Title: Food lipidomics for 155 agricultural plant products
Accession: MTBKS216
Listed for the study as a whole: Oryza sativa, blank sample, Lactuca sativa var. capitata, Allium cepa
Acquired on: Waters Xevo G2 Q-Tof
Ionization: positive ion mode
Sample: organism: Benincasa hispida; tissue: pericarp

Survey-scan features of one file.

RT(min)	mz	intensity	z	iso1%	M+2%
2.32	171.135	3.3e2	-	-	-
2.35	461.351	9.8e2	-	-	-
2.35	450.376	6.4e2	-	-	-
2.35	594.284	4.7e2	-	-	-
2.35	616.399	4.6e2	-	-	-
2.35	149.025	4.2e2	-	-	-
2.35	840.545	3.4e2	1	53	-
2.36	197.001	3.5e2	-	-	-
2.36	529.388	3.5e2	-	-	-
2.36	731.435	9.9e2	-	-	-
2.36	732.435	9.6e2	-	-	-
2.36	727.480	8.7e2	-	-	-
2.36	428.301	1.0e3	-	-	-
2.36	1163.007	8.1e2	3	181	-
2.36	436.359	7.4e2	-	-	-
2.37	422.347	1.2e3	1	26	-
2.37	183.144	6.5e2	-	-	-
2.38	199.169	4.5e2	-	-	-
2.39	431.345	3.6e2	-	-	-
2.40	170.126	1.1e3	-	-	-
2.40	618.430	9.0e2	-	-	-
2.40	429.365	6.0e2	1	34	-
2.41	1002.594	4.9e2	-	-	-
2.42	721.452	9.7e2	1	38	-
2.42	559.400	8.1e2	-	-	-
2.42	738.463	7.7e2	-	-	-
2.42	285.226	7.0e2	-	-	-
2.42	688.484	5.9e2	-	-	-
2.42	169.140	3.7e2	-	-	-
2.42	207.159	3.7e2	-	-	-
2.42	617.425	3.6e2	-	-	-
2.45	524.368	9.7e2	-	-	-
2.45	469.293	7.1e2	-	-	-
2.45	518.398	7.0e2	-	-	-
2.45	504.398	3.7e2	-	-	-
2.46	128.104	5.7e2	-	-	-
2.46	429.374	3.9e2	-	-	-
2.48	589.416	6.3e2	-	-	-
2.49	391.280	4.2e2	-	-	-
2.49	139.121	3.6e2	-	-	-
2.49	325.257	3.5e2	-	-	-
2.49	337.254	3.5e2	-	-	-
2.52	271.276	7.0e2	-	-	-
2.52	169.128	6.0e2	-	-	-
2.52	221.151	3.8e2	-	-	-
2.55	617.416	9.4e2	-	-	-
2.55	170.130	9.3e2	-	-	-
2.55	270.278	6.9e2	-	-	-
2.55	619.426	6.6e2	-	-	-
2.55	824.556	4.9e2	-	-	-
2.57	170.126	6.4e2	-	-	-
2.57	441.372	6.3e2	-	-	-
2.57	728.494	5.5e2	-	-	-
2.58	188.956	7.4e2	-	-	-
2.58	371.094	3.9e2	-	-	-
2.59	207.158	8.3e2	-	-	-
2.59	591.426	5.0e2	-	-	-
2.59	167.104	4.2e2	-	-	-
2.60	594.411	7.4e2	-	-	-
2.60	582.393	4.2e2	-	-	-
2.61	566.365	8.3e2	-	-	-
2.61	391.288	5.9e2	-	-	-
2.61	604.440	4.8e2	-	-	-
2.61	301.216	3.3e2	-	-	-
2.62	824.551	8.5e2	1	64	-
2.62	617.418	6.5e2	-	-	-
2.62	828.538	4.0e2	1	70	-
2.63	199.169	6.4e2	-	-	-
2.63	149.923	5.5e2	-	-	-
2.63	829.496	4.8e2	-	-	-
2.64	169.132	6.9e2	-	-	-
2.64	825.527	3.9e2	-	-	-
2.64	561.417	3.7e2	-	-	-
2.65	567.399	1.0e3	-	-	-
2.65	840.543	4.7e2	-	-	-
2.66	566.390	1.2e3	-	-	-
2.66	155.117	3.8e2	-	-	-
2.67	114.095	4.6e2	-	-	-
2.68	210.126	1.0e3	-	-	-
2.68	183.146	5.7e2	-	-	-
2.68	188.961	5.7e2	-	-	-
2.70	328.319	7.9e2	-	-	-
2.70	1073.222	6.7e2	-	-	-
2.70	149.934	6.3e2	-	-	-
2.71	190.958	7.3e2	-	-	-
2.71	567.423	4.4e2	-	-	-
2.71	207.163	4.0e2	-	-	-
2.72	170.129	9.2e2	-	-	-
2.72	328.324	5.5e2	-	-	-
2.72	193.159	5.1e2	-	-	-
2.72	181.122	4.8e2	-	-	-
2.72	227.197	4.4e2	-	-	-
2.72	142.123	4.3e2	-	-	-
2.73	970.592	1.1e3	-	-	-
2.73	183.150	6.7e2	-	-	-
2.73	441.366	6.5e2	-	-	-
2.73	491.353	4.4e2	-	-	-
2.73	445.397	3.9e2	-	-	-
2.73	600.325	3.6e2	-	-	-
2.74	991.553	6.1e2	-	-	-
2.75	970.603	8.6e2	1	56	-
2.75	565.405	4.2e2	-	-	-
2.75	301.220	4.0e2	-	-	-
2.76	463.368	4.1e2	-	-	-
2.77	810.521	7.7e2	-	-	-
2.77	617.409	3.4e2	-	-	-
2.78	279.162	3.3e2	-	-	-
2.79	804.538	5.6e2	-	-	-
2.80	794.533	7.7e2	-	-	-
2.80	450.379	6.8e2	-	-	-
2.80	847.505	4.2e2	-	-	-
2.80	616.417	3.6e2	-	-	-
2.81	416.347	7.6e2	-	-	-
2.81	831.520	3.7e2	1	84	-
2.85	147.930	1.1e3	-	-	-
2.85	754.507	8.9e2	-	-	-
2.85	567.421	6.9e2	-	-	-
2.85	1166.695	6.8e2	-	-	-
2.86	193.158	8.5e2	-	-	-
2.86	171.138	5.2e2	-	-	-
2.87	1167.012	6.2e2	-	-	-
2.87	211.168	4.7e2	-	-	-
2.87	209.158	3.6e2	-	-	-
2.87	207.162	3.4e2	-	-	-
2.87	566.414	3.3e2	-	-	-
2.87	441.364	1.1e3	-	-	-
2.87	188.960	8.2e2	-	-	-
2.87	183.150	4.8e2	-	-	-
2.87	129.105	3.9e2	-	-	-
2.87	1166.337	3.4e2	-	-	-
2.88	169.131	5.8e2	-	-	-
2.88	962.595	4.7e2	-	-	-
2.90	586.432	6.2e2	-	-	-
2.90	567.422	8.5e2	-	-	-
2.90	568.424	6.2e2	-	-	-
2.90	993.564	4.6e2	-	-	-
2.91	170.131	8.0e2	-	-	-
2.91	142.120	4.0e2	-	-	-
2.91	810.508	3.8e2	-	-	-
2.92	988.609	1.1e3	-	-	-
2.92	301.219	4.4e2	-	-	-
2.92	353.290	3.3e2	-	-	-
2.93	213.187	4.8e2	-	-	-
2.93	972.601	4.6e2	-	-	-
2.93	423.364	4.3e2	-	-	-
2.93	407.367	3.3e2	-	-	-
2.94	335.250	1.2e3	-	-	-
2.94	970.609	3.7e2	-	-	-
2.94	444.395	3.4e2	-	-	-
2.94	199.171	8.0e2	-	-	-
2.95	149.932	1.1e3	-	-	-
2.95	811.504	5.9e2	-	-	-
2.95	791.538	5.4e2	-	-	-
2.95	188.957	9.1e2	-	-	-
2.95	756.526	8.6e2	1	71	-
2.95	823.530	3.8e2	-	-	-
2.95	613.478	3.7e2	-	-	-
2.95	190.958	1.0e3	-	-	-
2.96	794.537	5.9e2	-	-	-
2.96	171.135	4.0e2	-	-	-
2.96	776.513	9.0e2	-	-	-
2.96	814.535	7.4e2	-	-	-
2.96	409.349	6.0e2	-	-	-
2.96	852.570	3.9e2	-	-	-
2.97	822.557	6.8e2	-	-	-
2.97	353.276	5.2e2	-	-	-
2.97	328.317	3.5e2	-	-	-
2.97	335.245	1.2e3	1	25	-
2.97	755.493	6.8e2	-	-	-
2.97	743.440	6.5e2	-	-	-
2.97	128.109	5.8e2	-	-	-
2.97	798.529	4.4e2	-	-	-
2.97	341.301	4.1e2	-	-	-
2.97	359.319	3.5e2	-	-	-
2.98	830.494	1.3e3	-	-	-
2.98	188.962	1.1e3	-	-	-
2.98	794.524	1.1e3	1	74	-
2.98	797.537	9.3e2	-	-	-
2.98	609.455	6.3e2	-	-	-
2.98	171.151	6.0e2	-	-	-
2.98	790.553	5.6e2	-	-	-
2.98	820.545	3.5e2	-	-	-
2.98	789.503	1.2e3	-	-	-
2.98	442.367	7.1e2	-	-	-
2.98	836.594	3.8e2	-	-	-
2.98	151.127	3.6e2	-	-	-
2.99	850.603	8.0e2	1	35	-
2.99	188.957	6.0e2	-	-	-
2.99	756.507	5.8e2	-	-	-
2.99	445.357	5.5e2	-	-	-
2.99	849.574	4.7e2	-	-	-
2.99	449.331	4.0e2	-	-	-
2.99	361.259	3.3e2	-	-	-
2.99	301.214	5.8e2	-	-	-
2.99	791.550	3.9e2	-	-	-
2.99	848.571	3.8e2	-	-	-
2.99	241.162	3.5e2	-	-	-
2.99	627.459	1.2e3	1	39	-
2.99	812.484	6.7e2	-	-	-
2.99	125.107	3.5e2	-	-	-
3.00	790.512	7.5e2	-	-	-
3.00	128.107	6.5e2	-	-	-
3.01	566.376	7.7e2	-	-	-
3.01	794.555	3.8e2	-	-	-
3.02	798.552	5.3e2	-	-	-
3.03	411.363	9.2e2	-	-	-
3.03	477.394	7.0e2	-	-	-
3.03	155.122	5.6e2	-	-	-
3.03	772.548	4.1e2	-	-	-
3.04	139.122	4.2e2	-	-	-
3.04	808.537	3.7e2	-	-	-
3.05	409.346	4.7e2	-	-	-
3.05	207.161	3.8e2	-	-	-
3.06	599.421	7.8e2	-	-	-
3.07	169.133	8.2e2	-	-	-
3.09	147.935	1.0e3	-	-	-
3.09	301.219	3.9e2	-	-	-
3.11	814.545	8.8e2	-	-	-
3.11	449.333	6.5e2	-	-	-
3.11	800.553	4.3e2	-	-	-
3.11	445.117	3.5e2	-	-	-
3.13	593.453	1.3e3	-	-	-
3.13	422.324	1.1e3	-	-	-
3.13	261.148	1.1e3	-	-	-
3.13	479.376	9.7e2	-	-	-
3.13	251.126	8.3e2	-	-	-
3.13	191.072	7.9e2	-	-	-
3.13	524.399	6.5e2	-	-	-
3.13	772.544	6.0e2	-	-	-
3.13	479.354	4.7e2	-	-	-
3.13	188.965	4.5e2	-	-	-
3.13	812.565	3.9e2	-	-	-
3.13	423.316	3.7e2	-	-	-
3.16	814.565	1.2e3	-	-	-
3.16	815.525	8.0e2	-	-	-
3.16	799.572	6.2e2	-	-	-
3.16	183.146	4.3e2	-	-	-
3.16	736.478	3.8e2	-	-	-
3.18	775.538	1.2e3	-	-	-
3.18	813.510	9.4e2	-	-	-
3.18	171.146	5.1e2	-	-	-
3.18	147.065	3.4e2	-	-	-
3.20	463.377	1.2e3	1	44	-
3.20	814.501	7.2e2	-	-	-
3.20	816.542	7.1e2	-	-	-
3.20	809.546	6.9e2	-	-	-
3.22	967.638	4.1e2	-	-	-
3.22	796.547	1.1e3	1	48	-
3.22	1143.888	6.5e2	-	-	-
3.22	754.511	4.2e2	-	-	-
3.22	955.592	4.1e2	-	-	-
3.24	582.465	9.6e2	-	-	-
3.24	149.932	9.5e2	-	-	-
3.24	802.576	5.3e2	-	-	-
3.24	565.403	4.4e2	-	-	-
3.25	690.512	5.2e2	-	-	-
3.25	163.061	4.3e2	-	-	-
3.27	557.415	8.3e2	-	-	-
3.27	171.150	7.7e2	-	-	-
3.27	614.389	5.8e2	-	-	-
3.27	139.149	5.5e2	-	-	-
3.27	814.589	4.8e2	-	-	-
3.31	812.583	6.7e2	-	-	-
3.31	775.564	5.0e2	-	-	-
3.31	343.300	4.6e2	-	-	-
3.31	180.089	4.4e2	-	-	-
3.31	607.476	4.0e2	-	-	-
3.32	615.506	1.3e3	-	-	-
3.32	188.960	1.0e3	-	-	-
3.32	170.129	8.4e2	-	-	-
3.32	802.560	5.8e2	-	-	-
3.32	776.582	5.5e2	-	-	-
3.32	760.489	4.5e2	-	-	-
3.32	748.520	4.1e2	-	-	-
3.32	751.539	3.7e2	-	-	-
3.32	810.600	3.4e2	-	-	-
3.33	810.566	1.2e3	-	-	-
3.33	786.560	5.0e2	-	-	-
3.33	752.545	4.4e2	-	-	-
3.34	772.544	1.0e3	-	-	-
3.34	793.542	8.4e2	-	-	-
3.34	167.032	8.3e2	-	-	-
3.34	730.489	7.0e2	-	-	-
3.37	559.437	9.5e2	-	-	-
3.37	167.039	5.4e2	-	-	-
3.40	798.560	1.1e3	1	36	-
3.40	155.119	4.3e2	-	-	-
3.43	714.509	7.0e2	1	66	-
3.43	587.448	4.8e2	-	-	-
3.43	183.148	4.4e2	-	-	-
3.45	128.105	4.7e2	-	-	-
3.45	566.412	4.6e2	-	-	-
3.45	285.228	4.4e2	-	-	-
3.47	383.352	9.4e2	-	-	-
3.49	399.347	1.0e3	-	-	-
3.49	171.152	7.5e2	-	-	-
3.49	193.160	6.3e2	-	-	-
3.49	167.034	4.9e2	-	-	-
3.52	393.299	4.9e2	-	-	-
3.55	760.504	4.5e2	-	-	-
3.59	190.958	1.2e3	-	-	-
3.59	129.102	3.7e2	-	-	-
3.63	207.163	4.7e2	-	-	-
3.66	572.481	4.0e2	-	-	-
3.73	188.958	1.0e3	-	-	-
3.76	798.556	1.3e3	-	-	-
3.76	944.637	1.2e3	-	-	-
3.76	549.413	7.5e2	-	-	-
3.84	1440.019	9.9e2	-	-	-
3.84	780.761	7.5e2	-	-	-
3.87	736.499	7.0e2	-	-	-
3.91	554.513	1.1e3	-	-	-
3.94	1503.066	1.2e3	-	-	-
3.94	1515.074	8.6e2	-	-	-
3.98	679.507	1.1e3	-	-	-
3.98	761.546	7.2e2	-	-	-
3.98	757.823	4.7e2	-	-	-
4.01	1437.043	1.3e3	-	-	-
4.01	1484.045	7.6e2	-	-	-
4.05	1373.988	1.1e3	-	-	-
4.05	184.074	7.8e2	-	-	-
4.12	804.552	7.0e2	1	76	-
4.16	1488.099	6.7e2	-	-	-
4.16	739.524	6.4e2	-	-	-
4.19	681.524	1.3e3	-	-	-
4.19	1511.108	9.5e2	-	-	-
4.19	864.472	3.8e2	-	-	-
4.23	1486.121	4.7e2	-	-	-
4.23	866.461	4.0e2	-	-	-
4.26	1449.068	1.1e3	-	-	-
4.26	1497.145	5.2e2	-	-	-
4.34	905.501	1.1e3	-	-	-
4.34	689.498	9.1e2	-	-	-
4.34	750.583	8.6e2	-	-	-
4.34	728.506	6.4e2	-	-	-
4.37	794.580	1.3e3	-	-	-
4.37	814.588	5.0e2	-	-	-
4.41	905.516	6.5e2	-	-	-
4.41	926.522	5.6e2	-	-	-
4.44	903.558	8.4e2	-	-	-
4.44	815.645	4.0e2	-	-	-
4.47	965.587	9.5e2	-	-	-
4.47	967.578	8.9e2	-	-	-
4.47	128.104	4.8e2	-	-	-
4.54	570.448	1.2e3	-	-	-
4.54	147.931	1.2e3	-	-	-
4.58	623.524	5.3e2	-	-	-
4.58	699.590	4.6e2	-	-	-
4.61	963.583	1.2e3	-	-	-
4.61	709.561	4.2e2	-	-	-
4.63	786.478	1.2e3	-	-	-
4.63	988.690	1.0e3	-	-	-
4.63	169.132	8.6e2	-	-	-
4.63	767.546	5.1e2	-	-	-
4.66	597.480	8.0e2	-	-	-
4.66	708.545	4.9e2	-	-	-
4.68	787.494	8.3e2	-	-	-
4.68	817.608	6.4e2	-	-	-
4.68	846.676	5.9e2	-	-	-
4.68	755.535	4.9e2	-	-	-
4.68	715.496	4.1e2	-	-	-
4.70	815.627	1.0e3	-	-	-
4.70	754.546	5.7e2	-	-	-
4.70	689.518	5.1e2	-	-	-
4.70	712.496	4.4e2	-	-	-
4.70	689.543	4.4e2	-	-	-
4.72	775.593	1.2e3	-	-	-
4.72	910.516	8.2e2	-	-	-
4.72	279.157	4.6e2	-	-	-
4.72	183.146	4.5e2	-	-	-
4.72	129.103	4.5e2	-	-	-
4.72	726.611	3.9e2	-	-	-
4.72	911.530	3.3e2	-	-	-
4.78	679.562	1.0e3	-	-	-
4.78	725.594	8.7e2	-	-	-
4.78	672.569	7.7e2	-	-	-
4.78	601.417	3.8e2	-	-	-
4.78	698.587	3.4e2	-	-	-
4.81	710.592	1.1e3	1	55	-
4.81	839.638	1.0e3	-	-	-
4.81	806.582	5.8e2	-	-	-
4.81	156.134	4.9e2	-	-	-
4.85	167.033	4.8e2	-	-	-
4.85	842.673	4.1e2	-	-	-
4.88	843.596	1.2e3	-	-	-
4.88	826.638	1.2e3	-	-	-
4.88	750.612	5.8e2	-	-	-
4.88	708.562	4.6e2	-	-	-
4.88	279.160	4.3e2	-	-	-
4.90	551.419	7.9e2	-	-	-
4.90	451.350	7.3e2	-	-	-
4.90	149.023	7.2e2	-	-	-
4.90	746.566	6.0e2	-	-	-
4.90	995.662	5.3e2	-	-	-
4.90	171.148	5.0e2	-	-	-
4.90	933.575	4.2e2	-	-	-
4.92	599.501	8.3e2	-	-	-
4.92	632.510	7.9e2	-	-	-
4.92	1196.823	6.6e2	-	-	-
4.92	570.439	4.8e2	-	-	-
